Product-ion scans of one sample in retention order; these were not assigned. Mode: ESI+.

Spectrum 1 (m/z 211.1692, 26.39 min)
95.019; 100 / 178.905; 93 / 133.095; 82 / 164.995; 53 / 135.045; 52 / 109.071; 49 / 150.943; 49 / 106.955; 48 / 118.976; 42 / 175.160; 32 /
123.029; 30 / 81.027; 26 / 136.909; 26 / 147.034; 20 / 69.002; 20 / 83.011; 19 / 105.012; 18 / 149.009; 17

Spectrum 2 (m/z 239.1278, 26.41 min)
122.982; 100 / 119.032; 27 / 193.112; 25 / 133.079; 22 / 181.055; 16 / 178.974; 15 / 160.968; 14 / 135.030; 13 / 175.089; 10 / 121.025; 9 /
147.047; 7 / 137.084; 6 / 105.092; 6 / 157.041; 6 / 109.117; 6 / 101.013; 5 / 151.048; 5 / 203.031; 5

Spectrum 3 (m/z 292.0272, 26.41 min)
289.992; 100 / 271.921; 36 / 109.106; 8 / 147.036; 7 / 99.027; 7 / 187.031; 6 / 189.052; 5 / 274.105; 5 / 215.060; 4 / 259.995; 4 /
123.052; 4 / 251.903; 3 / 59.979; 3 / 161.063; 3 / 214.013; 3 / 228.014; 3 / 124.993; 3 / 82.995; 2

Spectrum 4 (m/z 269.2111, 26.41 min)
56.959; 100 / 122.982; 93 / 84.988; 82 / 109.143; 77 / 223.020; 74 / 149.102; 72 / 80.980; 66 / 133.045; 64 / 237.027; 56 / 125.115; 54 /
153.027; 54 / 107.097; 48 / 135.044; 47 / 137.081; 46 / 97.069; 45 / 68.921; 44 / 66.986; 42 / 205.049; 40

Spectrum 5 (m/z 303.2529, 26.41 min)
109.007; 100 / 84.867; 15 / 127.104; 13 / 102.969; 10 / 270.984; 9 / 66.895; 8 / 68.956; 5 / 71.014; 5 / 58.948; 4 / 111.011; 4 /
214.964; 4 / 121.003; 3 / 105.953; 3 / 123.047; 3 / 147.077; 3 / 125.010; 3 / 239.112; 3 / 95.006; 3

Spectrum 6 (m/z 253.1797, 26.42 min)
104.988; 100 / 221.026; 67 / 120.045; 42 / 110.008; 38 / 141.087; 37 / 109.038; 36 / 123.115; 35 / 175.111; 27 / 149.020; 27 / 179.088; 26 /
107.035; 25 / 95.109; 24 / 193.044; 22 / 134.971; 22 / 83.073; 22 / 151.004; 21 / 68.937; 19 / 136.918; 19

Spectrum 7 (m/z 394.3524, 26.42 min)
89.048; 100 / 132.986; 38 / 70.891; 24 / 195.090; 14 / 376.391; 14 / 150.983; 13 / 84.906; 13 / 285.176; 12 / 150.037; 11 / 344.992; 10 /
313.177; 9 / 148.958; 9 / 294.967; 8 / 111.000; 8 / 107.015; 8 / 86.908; 8 / 254.890; 8 / 182.781; 7

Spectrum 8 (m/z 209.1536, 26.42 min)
148.987; 100 / 151.048; 88 / 153.048; 74 / 121.035; 60 / 135.012; 60 / 106.971; 57 / 109.021; 54 / 191.180; 50 / 95.038; 48 / 56.954; 44 /
123.066; 40 / 131.057; 39 / 163.015; 35 / 133.171; 34 / 177.034; 27 / 80.961; 27 / 68.906; 26 / 92.990; 23

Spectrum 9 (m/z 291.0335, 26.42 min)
289.039; 100 / 270.965; 37 / 259.009; 11 / 161.040; 9 / 109.072; 8 / 231.076; 7 / 227.219; 7 / 213.004; 5 / 147.081; 5 / 245.087; 5 /
125.098; 5 / 199.083; 5 / 277.088; 5 / 153.041; 5 / 173.946; 5 / 113.009; 4 / 165.155; 4 / 140.086; 4

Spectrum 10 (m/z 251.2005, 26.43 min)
105.092; 100 / 218.926; 48 / 106.981; 45 / 234.065; 43 / 94.915; 41 / 233.033; 38 / 123.045; 38 / 144.973; 32 / 237.005; 30 / 205.154; 30 /
158.950; 28 / 140.932; 25 / 147.081; 25 / 191.208; 23 / 121.130; 21 / 163.014; 21 / 187.207; 20 / 176.908; 19

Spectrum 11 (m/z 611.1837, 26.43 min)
356.030; 100 / 355.095; 65 / 285.006; 46 / 90.949; 32 / 300.004; 32 / 285.962; 26 / 298.953; 24 / 238.852; 23 / 221.089; 23 / 149.053; 20 /
282.083; 13 / 345.947; 11 / 222.045; 11 / 280.951; 11 / 150.030; 11 / 92.115; 9 / 419.905; 9 / 351.177; 9

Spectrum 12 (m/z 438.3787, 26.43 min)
88.925; 100 / 133.042; 62 / 56.971; 40 / 70.917; 29 / 73.995; 22 / 239.141; 21 / 420.372; 17 / 195.009; 17 / 116.011; 17 / 291.990; 15 /
182.992; 15 / 229.927; 15 / 84.987; 14 / 329.834; 13 / 213.269; 13 / 135.964; 13 / 378.185; 13 / 356.982; 12

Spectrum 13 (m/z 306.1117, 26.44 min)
203.002; 100 / 188.940; 24 / 122.997; 22 / 219.029; 17 / 262.067; 14 / 106.940; 10 / 59.955; 8 / 79.963; 5 / 171.064; 3 / 247.073; 3 /
182.085; 3 / 204.983; 2

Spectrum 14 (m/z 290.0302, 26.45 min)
288.092; 100 / 269.982; 35 / 250.017; 3 / 159.984; 2

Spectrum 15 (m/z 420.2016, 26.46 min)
119.006; 100 / 264.994; 13 / 283.163; 13 / 129.049; 6 / 170.906; 5 / 110.987; 5 / 136.911; 5 / 81.038; 4 / 402.124; 3 / 146.995; 3 /
229.031; 2 / 388.117; 2

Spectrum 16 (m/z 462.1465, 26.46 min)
359.003; 100 / 340.958; 34 / 148.992; 22 / 225.016; 13 / 167.076; 9 / 72.918; 8 / 91.074; 8 / 324.986; 6 / 298.763; 5 / 341.819; 4 /
360.789; 4 / 222.987; 4 / 116.099; 3 / 364.426; 3 / 105.142; 3 / 252.024; 3 / 227.063; 2 / 372.967; 2

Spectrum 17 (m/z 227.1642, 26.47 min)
152.963; 100 / 123.001; 68 / 108.963; 33 / 121.065; 32 / 107.006; 31 / 149.068; 27 / 135.026; 24 / 98.992; 18 / 81.037; 18 / 56.982; 17 /
110.983; 16 / 93.083; 15 / 162.996; 15 / 94.942; 14 / 145.081; 13 / 181.025; 12 / 124.991; 11 / 97.041; 11

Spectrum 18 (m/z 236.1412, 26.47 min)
141.979; 100 / 135.932; 57 / 218.955; 19 / 204.003; 19 / 140.901; 18 / 218.123; 17 / 94.938; 12 / 222.046; 11 / 105.122; 11 / 190.094; 10 /
176.066; 10 / 111.104; 9 / 126.909; 9 / 84.878; 8 / 137.966; 8 / 122.997; 8 / 56.927; 7 / 193.987; 7

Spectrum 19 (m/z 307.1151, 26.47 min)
203.964; 100 / 261.115; 58 / 203.020; 48 / 263.144; 32 / 122.954; 21 / 190.052; 20 / 275.097; 19 / 188.933; 18 / 220.097; 17 / 290.068; 15 /
247.029; 15 / 183.006; 13 / 59.944; 13 / 289.028; 11 / 87.053; 10 / 149.007; 9 / 186.993; 8 / 233.069; 8

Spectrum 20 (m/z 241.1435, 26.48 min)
139.020; 100 / 100.961; 44 / 125.043; 39 / 195.122; 33 / 123.068; 20 / 107.023; 19 / 109.047; 15 / 177.028; 14 / 119.072; 13 / 121.055; 13 /
162.959; 12 / 111.022; 12 / 134.988; 12 / 157.015; 11 / 223.080; 11 / 205.154; 9 / 97.069; 8 / 149.072; 8

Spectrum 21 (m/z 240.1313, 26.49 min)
124.085; 100 / 122.971; 73 / 194.017; 51 / 180.011; 33 / 182.017; 33 / 119.930; 32 / 134.081; 28 / 136.042; 26 / 161.987; 25 / 175.978; 18 /
226.051; 17 / 137.979; 16 / 222.147; 16 / 148.056; 15 / 160.833; 15 / 152.099; 15 / 119.034; 14 / 179.060; 14

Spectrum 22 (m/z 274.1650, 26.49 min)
123.005; 100 / 193.035; 58 / 239.033; 23 / 179.004; 21 / 181.026; 21 / 119.074; 14 / 160.970; 13 / 203.108; 13 / 221.051; 11 / 133.096; 11 /
175.076; 7 / 139.111; 4 / 159.057; 4 / 157.016; 4 / 147.110; 3 / 100.972; 3 / 135.036; 3 / 137.063; 2

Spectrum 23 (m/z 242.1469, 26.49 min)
142.011; 100 / 186.123; 61 / 196.049; 25 / 139.976; 25 / 184.104; 22 / 139.042; 16 / 100.974; 15 / 126.103; 12 / 178.033; 9 / 101.958; 7 /
223.986; 7 / 164.119; 7 / 56.917; 7 / 182.097; 6 / 125.068; 6 / 99.991; 5 / 157.982; 5 / 124.062; 5

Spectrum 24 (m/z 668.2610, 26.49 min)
164.942; 100 / 144.841; 42 / 84.967; 33 / 129.009; 30 / 127.026; 21 / 163.111; 15 / 96.975; 14 / 98.926; 12 / 90.940; 11 / 351.116; 11 /
152.089; 7 / 75.001; 6 / 472.085; 6 / 324.885; 5 / 147.186; 5 / 341.377; 5 / 397.062; 4 / 115.031; 4

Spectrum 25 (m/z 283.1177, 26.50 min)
118.969; 100 / 219.011; 31 / 251.100; 25 / 83.090; 21 / 109.091; 20 / 122.925; 20 / 99.087; 20 / 205.038; 19 / 223.034; 19 / 237.093; 17 /
239.150; 16 / 265.076; 15 / 68.988; 14 / 190.884; 13 / 232.967; 13 / 146.952; 13 / 150.971; 13 / 80.967; 13

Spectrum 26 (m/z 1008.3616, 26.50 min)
144.874; 100 / 127.071; 29 / 84.929; 28 / 97.000; 8 / 90.914; 7 / 540.990; 6 / 125.981; 5 / 80.919; 4 / 395.684; 4 / 305.213; 4 /
349.049; 4 / 96.047; 4 / 553.751; 3

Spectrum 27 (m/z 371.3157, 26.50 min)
129.055; 100 / 100.979; 93 / 111.024; 68 / 146.990; 51 / 268.110; 41 / 284.874; 38 / 339.150; 31 / 99.915; 29 / 71.005; 16 / 281.104; 14 /
295.125; 13 / 120.099; 13 / 352.972; 12 / 143.059; 11 / 279.040; 10 / 195.030; 9 / 183.052; 9 / 265.151; 9

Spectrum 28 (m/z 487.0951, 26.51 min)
139.974; 100 / 243.014; 71 / 214.984; 39 / 168.944; 18 / 196.999; 17 / 302.060; 16 / 213.186; 14 / 342.181; 14 / 167.854; 13 / 330.878; 11 /
323.278; 9 / 109.851; 8 / 198.051; 8 / 166.829; 8 / 374.005; 7 / 296.124; 7 / 346.054; 7 / 339.984; 7

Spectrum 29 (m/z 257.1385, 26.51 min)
122.953; 100 / 193.005; 28 / 119.028; 15 / 181.076; 12 / 179.071; 12 / 133.152; 11 / 161.053; 11 / 175.124; 7 / 134.970; 7 / 156.920; 5 /
121.062; 5 / 202.969; 5 / 147.080; 4 / 109.027; 3 / 137.019; 3 / 105.125; 3 / 94.988; 3 / 163.010; 3

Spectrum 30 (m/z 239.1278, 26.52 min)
122.987; 100 / 119.061; 26 / 193.015; 25 / 133.063; 18 / 181.093; 17 / 161.047; 12 / 135.092; 11 / 179.001; 11 / 121.004; 10 / 175.031; 9 /
105.005; 7 / 136.977; 6 / 147.041; 6 / 95.107; 5 / 101.041; 5 / 203.106; 5 / 156.956; 5 / 163.034; 4

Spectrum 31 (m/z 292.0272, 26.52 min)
289.956; 100 / 272.051; 36 / 108.935; 10 / 99.066; 9 / 147.059; 9 / 100.943; 4 / 121.089; 4 / 168.193; 4 / 205.082; 4 / 187.177; 4 /
59.973; 3 / 188.914; 3 / 260.031; 3 / 123.070; 3 / 231.979; 3 / 94.987; 3 / 161.064; 3 / 152.929; 3

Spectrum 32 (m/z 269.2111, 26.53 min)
84.960; 100 / 56.935; 86 / 121.137; 79 / 153.008; 71 / 107.080; 70 / 133.111; 66 / 80.983; 65 / 123.015; 64 / 66.923; 63 / 108.996; 58 /
95.069; 55 / 222.935; 55 / 125.000; 48 / 82.957; 48 / 148.961; 47 / 96.875; 45 / 135.119; 45 / 155.077; 43

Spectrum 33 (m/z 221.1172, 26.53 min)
207.045; 100 / 188.923; 87 / 119.015; 77 / 192.983; 60 / 146.995; 58 / 123.073; 52 / 107.054; 51 / 104.968; 45 / 133.042; 45 / 160.999; 44 /
203.058; 40 / 98.963; 39 / 206.041; 33 / 138.948; 29 / 108.942; 29 / 175.057; 28 / 178.976; 28 / 121.027; 27

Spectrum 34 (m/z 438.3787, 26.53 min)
88.894; 100 / 132.960; 69 / 84.965; 15 / 164.922; 15 / 195.148; 14 / 258.108; 14 / 253.145; 13 / 239.079; 12 / 150.935; 12 / 176.931; 12 /
228.926; 11 / 115.986; 11 / 56.029; 11 / 311.159; 11 / 145.033; 11 / 206.090; 9 / 410.119; 9 / 215.995; 9

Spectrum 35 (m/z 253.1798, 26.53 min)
104.968; 100 / 220.974; 89 / 123.028; 60 / 135.049; 52 / 235.105; 52 / 137.021; 48 / 107.092; 48 / 108.983; 43 / 175.021; 41 / 132.975; 41 /
119.149; 40 / 125.006; 38 / 149.115; 38 / 141.042; 34 / 179.025; 34 / 95.025; 33 / 193.109; 33 / 159.135; 30

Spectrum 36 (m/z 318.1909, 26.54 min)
99.047; 100 / 96.971; 62 / 113.132; 53 / 286.094; 50 / 114.979; 47 / 109.132; 40 / 151.070; 38 / 73.908; 37 / 123.033; 36 / 106.953; 35 /
299.937; 35 / 193.126; 35 / 246.982; 35 / 101.086; 34 / 68.985; 34 / 95.099; 33 / 161.146; 33 / 59.024; 32

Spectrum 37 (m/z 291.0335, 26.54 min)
288.998; 100 / 270.992; 40 / 259.071; 12 / 244.832; 8 / 213.067; 7 / 161.000; 6 / 231.112; 5 / 273.208; 5 / 202.997; 5 / 215.024; 5 /
125.975; 5 / 226.941; 5 / 85.072; 4 / 137.021; 4 / 82.952; 4 / 163.057; 3 / 193.910; 3 / 276.966; 3

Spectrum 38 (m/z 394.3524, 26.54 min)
88.963; 100 / 132.987; 72 / 86.947; 34 / 56.941; 33 / 195.012; 22 / 362.254; 21 / 177.143; 20 / 150.955; 19 / 70.922; 18 / 148.050; 16 /
116.057; 16 / 273.146; 14 / 376.098; 14 / 244.066; 13 / 294.160; 13 / 377.075; 12 / 209.063; 11 / 217.132; 11

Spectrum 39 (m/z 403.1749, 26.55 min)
119.080; 100 / 129.027; 39 / 185.086; 33 / 113.090; 12 / 200.944; 11 / 137.011; 11 / 156.907; 10 / 80.955; 9 / 385.901; 9 / 243.124; 8 /
69.099; 7 / 179.003; 7 / 209.067; 6 / 172.886; 6 / 140.137; 6 / 229.025; 6 / 318.119; 5 / 371.136; 5

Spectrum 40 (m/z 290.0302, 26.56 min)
288.088; 100 / 269.990; 36 / 250.057; 3 / 159.898; 3 / 136.959; 2

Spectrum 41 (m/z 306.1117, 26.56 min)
202.920; 100 / 188.947; 32 / 122.990; 22 / 218.970; 14 / 262.063; 11 / 107.059; 11 / 59.894; 8 / 79.979; 5 / 113.083; 4 / 246.997; 3 /
171.019; 3 / 174.049; 2 / 230.127; 2 / 204.976; 2 / 182.074; 2

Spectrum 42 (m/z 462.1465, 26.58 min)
358.947; 100 / 340.871; 44 / 148.945; 17 / 225.081; 14 / 91.072; 13 / 325.060; 8 / 166.936; 7 / 105.059; 5 / 72.995; 4 / 429.004; 4 /
245.054; 3 / 358.096; 3 / 206.186; 3 / 360.020; 2 / 251.007; 2 / 163.000; 2 / 222.998; 2 / 237.121; 2

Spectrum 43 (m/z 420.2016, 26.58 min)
118.940; 100 / 283.099; 15 / 265.007; 11 / 128.998; 10 / 136.943; 6 / 111.069; 5 / 146.954; 4 / 171.063; 4 / 80.909; 3 / 69.001; 3 /
99.052; 2 / 185.050; 2 / 327.868; 2 / 235.148; 2

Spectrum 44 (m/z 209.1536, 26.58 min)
106.944; 100 / 135.019; 79 / 121.042; 62 / 109.090; 49 / 95.028; 48 / 125.098; 43 / 149.051; 42 / 152.950; 41 / 139.001; 31 / 110.957; 28 /
80.979; 26 / 194.017; 26 / 93.030; 25 / 123.079; 24 / 163.106; 24 / 151.135; 21 / 82.998; 20 / 96.983; 19

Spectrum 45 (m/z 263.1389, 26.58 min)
119.992; 100 / 115.968; 54 / 69.964; 17 / 231.039; 7 / 199.073; 4 / 216.982; 4 / 203.016; 3 / 163.125; 3 / 121.031; 3 / 244.974; 3 /
159.155; 2 / 131.049; 2 / 187.059; 2 / 203.913; 2

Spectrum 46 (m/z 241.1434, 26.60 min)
139.008; 100 / 101.088; 41 / 125.088; 37 / 195.059; 32 / 156.928; 12 / 111.117; 12 / 177.055; 11 / 163.010; 11 / 121.159; 10 / 223.015; 9 /
135.081; 9 / 205.071; 9 / 54.965; 9 / 119.081; 8 / 148.998; 8 / 159.070; 7 / 97.116; 7 / 57.063; 6

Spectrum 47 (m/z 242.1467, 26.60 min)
142.086; 100 / 139.967; 67 / 186.166; 54 / 139.061; 45 / 195.973; 42 / 100.938; 33 / 126.014; 32 / 184.197; 27 / 124.962; 19 / 123.956; 16 /
178.030; 14 / 224.065; 13 / 101.902; 12 / 206.133; 12 / 110.012; 11 / 158.030; 10 / 136.116; 9 / 130.160; 9

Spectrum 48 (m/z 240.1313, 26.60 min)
123.959; 100 / 122.941; 80 / 194.048; 65 / 179.977; 45 / 208.063; 43 / 161.991; 38 / 139.092; 36 / 222.088; 33 / 134.063; 32 / 176.065; 30 /
120.031; 28 / 138.035; 26 / 162.990; 23 / 134.945; 21 / 225.966; 20 / 109.031; 20 / 191.222; 18 / 68.888; 18

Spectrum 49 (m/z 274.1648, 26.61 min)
123.028; 100 / 193.079; 55 / 179.006; 24 / 181.072; 17 / 119.086; 16 / 239.076; 16 / 203.111; 16 / 221.152; 10 / 133.098; 10 / 121.045; 9 /
160.982; 9 / 175.002; 8 / 146.996; 5 / 242.029; 5 / 138.953; 5 / 135.149; 4 / 157.038; 4 / 110.976; 3

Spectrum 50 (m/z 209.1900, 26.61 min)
107.034; 100 / 121.032; 95 / 56.893; 89 / 149.049; 74 / 135.007; 72 / 124.991; 48 / 95.012; 48 / 153.039; 45 / 194.073; 41 / 109.070; 38 /
92.999; 31 / 139.055; 30 / 162.998; 29 / 83.005; 29 / 123.098; 28 / 81.003; 26 / 111.044; 25 / 166.972; 23

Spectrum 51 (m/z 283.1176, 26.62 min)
283.118; 100 / 118.897; 95 / 251.044; 56 / 219.067; 27 / 191.088; 21 / 265.031; 19 / 134.938; 19 / 68.961; 18 / 233.056; 18 / 149.024; 17 /
205.139; 15 / 108.986; 15 / 120.848; 15 / 105.069; 14 / 229.007; 14 / 188.912; 14 / 223.077; 14 / 206.874; 13

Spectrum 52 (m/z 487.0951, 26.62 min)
139.933; 100 / 215.081; 72 / 243.062; 53 / 168.003; 52 / 169.012; 49 / 367.385; 21 / 141.941; 18 / 343.133; 18 / 241.097; 16 / 386.088; 16 /
433.985; 14 / 452.221; 13 / 279.068; 13 / 301.061; 13 / 455.148; 12 / 197.015; 12 / 423.186; 12 / 151.911; 11

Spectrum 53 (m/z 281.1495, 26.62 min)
235.045; 100 / 263.118; 22 / 133.982; 18 / 203.110; 12 / 133.042; 9 / 176.088; 8 / 249.054; 8 / 217.040; 8 / 221.062; 8 / 245.093; 7 /
59.928; 7 / 122.995; 5 / 56.987; 5 / 176.977; 5 / 137.006; 5 / 157.194; 5 / 120.962; 4 / 192.860; 4

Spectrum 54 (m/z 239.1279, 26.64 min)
122.972; 100 / 193.027; 35 / 119.087; 26 / 132.993; 18 / 181.064; 18 / 134.994; 17 / 120.996; 16 / 179.061; 16 / 161.112; 12 / 109.010; 12 /
147.068; 11 / 207.092; 10 / 221.124; 10 / 175.089; 10 / 105.052; 8 / 106.945; 8 / 163.010; 8 / 137.148; 8

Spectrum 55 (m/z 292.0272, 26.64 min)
289.987; 100 / 272.040; 42 / 108.987; 14 / 147.034; 10 / 99.087; 7 / 168.058; 6 / 123.110; 5 / 188.897; 5 / 187.049; 4 / 243.079; 4 /
260.059; 4 / 248.158; 3 / 159.855; 3 / 125.134; 3 / 59.931; 3 / 165.104; 3 / 162.951; 3 / 251.912; 3

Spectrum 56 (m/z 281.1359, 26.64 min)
235.094; 100 / 263.113; 25 / 134.000; 24 / 249.171; 19 / 176.028; 16 / 149.041; 10 / 132.984; 10 / 147.074; 9 / 220.973; 9 / 203.040; 8 /
217.078; 8 / 59.898; 8 / 95.013; 8 / 123.100; 7 / 106.975; 6 / 189.085; 6 / 173.072; 6 / 207.017; 6

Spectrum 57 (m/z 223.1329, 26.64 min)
148.916; 100 / 119.916; 91 / 209.012; 37 / 118.904; 29 / 135.099; 29 / 106.983; 28 / 144.941; 25 / 162.999; 25 / 121.013; 24 / 191.039; 19 /
123.046; 18 / 125.113; 18 / 177.035; 17 / 108.923; 16 / 147.104; 15 / 164.985; 14 / 138.987; 13 / 93.108; 11

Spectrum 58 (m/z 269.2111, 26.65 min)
56.917; 100 / 106.990; 83 / 97.039; 79 / 85.049; 77 / 109.035; 72 / 133.093; 64 / 223.034; 62 / 95.060; 60 / 68.894; 51 / 80.992; 51 /
125.094; 51 / 83.065; 49 / 204.995; 46 / 105.032; 43 / 135.107; 43 / 152.958; 43 / 232.998; 42 / 121.022; 40

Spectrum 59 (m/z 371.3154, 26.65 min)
128.990; 100 / 100.987; 85 / 111.026; 67 / 147.059; 46 / 99.971; 42 / 268.109; 33 / 285.010; 31 / 311.167; 20 / 83.987; 19 / 71.073; 19 /
72.903; 18 / 189.073; 18 / 160.974; 17 / 54.916; 14 / 113.119; 14 / 56.897; 13 / 294.769; 13 / 82.872; 13

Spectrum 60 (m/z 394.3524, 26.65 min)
89.031; 100 / 133.074; 64 / 56.928; 40 / 85.029; 23 / 86.923; 22 / 136.175; 20 / 362.113; 19 / 193.970; 17 / 291.138; 16 / 241.304; 16 /
305.067; 15 / 106.942; 14 / 313.168; 14 / 377.153; 14 / 251.058; 13 / 74.090; 11 / 163.097; 11 / 263.089; 11

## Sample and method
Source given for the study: grassland soil
Mass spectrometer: Orbitrap Fusion
Preparation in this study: Soil extracted with water; analysed by LC-MS on an Orbitrap Fusion.
Study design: Water extract of grassland soil from a prairie biological station was analysed by LC-MS as a tutorial dataset.
This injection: material: soil; setting: prairie grassland; method: Orbitrap Fusion; extract: water
Title: Konza Prairie soil LCMS analysis
Tags: soil, metals, grassland
